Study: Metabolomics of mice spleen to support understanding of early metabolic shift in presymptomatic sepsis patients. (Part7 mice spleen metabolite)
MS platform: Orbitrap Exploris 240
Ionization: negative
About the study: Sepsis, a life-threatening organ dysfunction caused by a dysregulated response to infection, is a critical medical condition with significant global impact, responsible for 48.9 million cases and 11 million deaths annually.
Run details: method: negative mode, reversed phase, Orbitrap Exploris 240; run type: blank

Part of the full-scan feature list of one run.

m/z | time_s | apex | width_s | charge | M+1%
349.829 | 2 | 1.1e5 | 4 | - | -
145.931 | 3 | 2.4e6 | 58 | - | -
221.947 | 3 | 1.6e6 | 7 | - | -
177.957 | 3 | 8.3e5 | 7 | - | -
211.918 | 3 | 7.4e5 | 7 | - | -
167.928 | 3 | 3.7e5 | 8 | - | -
213.915 | 3 | 2.1e5 | 8 | - | -
347.832 | 3 | 1.4e5 | 5 | - | -
169.925 | 3 | 1.2e5 | 8 | - | -
143.935 | 4 | 1.5e5 | 58 | - | -
656.715 | 4 | 2.2e5 | 7 | - | -
465.787 | 4 | 1.6e5 | 9 | - | -
190.928 | 5 | 1.5e6 | 16 | - | -
304.869 | 5 | 2.3e5 | 58 | - | -
348.859 | 5 | 2.0e5 | 57 | - | -
554.720 | 5 | 1.2e5 | 8 | - | -
146.939 | 6 | 2.2e6 | 19 | - | -
102.949 | 6 | 7.5e5 | 16 | 1 | 3
308.864 | 6 | 1.9e5 | 9 | - | -
180.900 | 7 | 4.9e5 | 12 | - | -
326.830 | 7 | 2.6e5 | 10 | 1 | 11
182.897 | 7 | 1.6e5 | 16 | - | -
136.910 | 8 | 2.9e5 | 14 | - | -
126.881 | 8 | 1.6e5 | 18 | - | -
150.983 | 8 | 1.1e5 | 19 | - | -
98.907 | 8 | 3.3e5 | 17 | - | -
170.871 | 8 | 2.0e5 | 21 | - | -
100.905 | 11 | 1.1e5 | 12 | - | -
125.873 | 13 | 6.8e5 | 11 | - | -
136.863 | 13 | 6.1e5 | 22 | - | -
230.766 | 13 | 1.5e5 | 13 | - | -
132.868 | 14 | 1.9e6 | 22 | - | -
134.865 | 14 | 1.8e6 | 20 | - | -
155.874 | 14 | 9.0e5 | 25 | - | -
232.764 | 14 | 2.8e5 | 13 | - | -
234.761 | 14 | 2.0e5 | 11 | - | -
159.869 | 14 | 1.5e5 | 26 | - | -
135.902 | 15 | 1.2e6 | 6 | - | -
157.872 | 15 | 5.9e5 | 22 | - | -
160.842 | 15 | 1.4e5 | 55 | - | -
